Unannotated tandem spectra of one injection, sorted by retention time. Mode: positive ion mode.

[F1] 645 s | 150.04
MZ: 121.978,132.016,132.904,108.920,128.866,93.937,107.060,141.059,113.998,147.020,87.871,71.949,105.058,123.010,127.113,92.997,133.879,67.940,137.882,119.043,136.167
Relative intensity: 100,72,67,45,40,29,27,22,18,10,9,9,9,8,7,7,5,4,3,3,3

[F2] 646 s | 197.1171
MZ: 179.011,135.049,161.055,106.964,133.100
Relative intensity: 100,56,14,4,3

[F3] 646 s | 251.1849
MZ: 116.973,174.953,233.091,134.948,114.947,193.083,101.069,230.179,206.115,223.026
Relative intensity: 100,65,38,14,14,7,3,2,2,2

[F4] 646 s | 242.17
MZ: 223.936,201.007,242.173,225.112,214.095,220.918,138.142,182.154,195.768,197.069,143.922,199.074,164.028,213.242,115.041,160.073,132.035,135.949,186.044,142.133,163.032,95.961
Relative intensity: 100,88,55,41,38,21,18,18,12,12,8,8,8,8,8,7,6,5,5,4,4,3

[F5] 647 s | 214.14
MZ: 197.014,172.910,158.045,195.965,186.012,152.142,168.978,167.968,178.151
Relative intensity: 100,20,11,8,8,4,3,3,2

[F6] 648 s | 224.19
MZ: 207.074,164.911,182.888,164.090,178.044,206.037,121.018,208.155,163.105,182.199,179.071,172.005,180.129,156.159,180.850,142.985,79.065,127.931,192.132
Relative intensity: 100,41,37,23,21,12,8,7,7,5,4,3,3,3,3,3,3,2,2

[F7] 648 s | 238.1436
MZ: 193.163,201.134,220.165,192.097,196.866,221.097,167.964,164.093,228.996,136.923,155.808,188.012,191.087,112.093,201.782,223.043,178.788,179.876,151.195,177.217,181.876,133.114
Relative intensity: 100,86,46,25,23,18,12,12,9,7,7,6,6,6,6,4,4,4,4,4,4,3

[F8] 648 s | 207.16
MZ: 130.908,189.089,72.897,117.056,164.866,161.025,186.194,175.105,146.998,190.096,108.939,198.136,187.011,145.189,151.111,179.032,133.160,158.061,121.022
Relative intensity: 100,45,22,20,12,9,9,5,5,4,4,4,4,4,4,3,3,2,2

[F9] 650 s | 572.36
MZ: 441.129,413.105,554.422,545.988,360.224,342.140,328.240,455.180,564.338,556.038,423.268,201.095,229.083,555.199,553.890,528.137,490.395,222.086,458.341,370.001,416.195
Relative intensity: 100,42,17,8,7,7,6,6,6,6,5,5,4,4,4,4,3,3,3,2,2

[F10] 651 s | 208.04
MZ: 166.948,189.842,191.023,132.128,184.977,151.918,148.071,131.116,181.115,161.887,186.065,144.060,123.985,161.207,166.188,196.916,117.070,187.034,95.083,163.033,149.065,140.001
Relative intensity: 100,22,22,15,10,9,8,6,6,5,5,5,4,4,4,4,4,3,3,3,3,2

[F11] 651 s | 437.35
MZ: 392.038,391.021,419.130,419.949,399.063,401.282,405.333,401.817,337.850,323.029,260.971,378.683,376.923,253.166,180.891,149.136
Relative intensity: 100,31,29,10,8,8,5,4,4,3,3,3,2,2,2,2

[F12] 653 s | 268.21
MZ: 251.021,250.104,226.808,222.965,113.861,212.189,239.785,210.099,203.926,225.922,134.174,167.028,213.087,251.988,224.237,174.171,253.112,232.121,209.245,126.029,148.049,149.953
Relative intensity: 100,79,74,50,48,27,23,21,18,14,12,11,10,10,9,8,8,8,8,7,7,6

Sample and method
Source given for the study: sea water
Instrument: TSQ Vantage (Thermo Scientific)
Setting: coastal bay, surface water
Material: surface seawater
Method: reverse phase LC, TSQ Vantage SRM, ESI
Project: MetaboLights MTBLS293 - GNPS Metabolites from surface seawater collected in Narragansett Bay
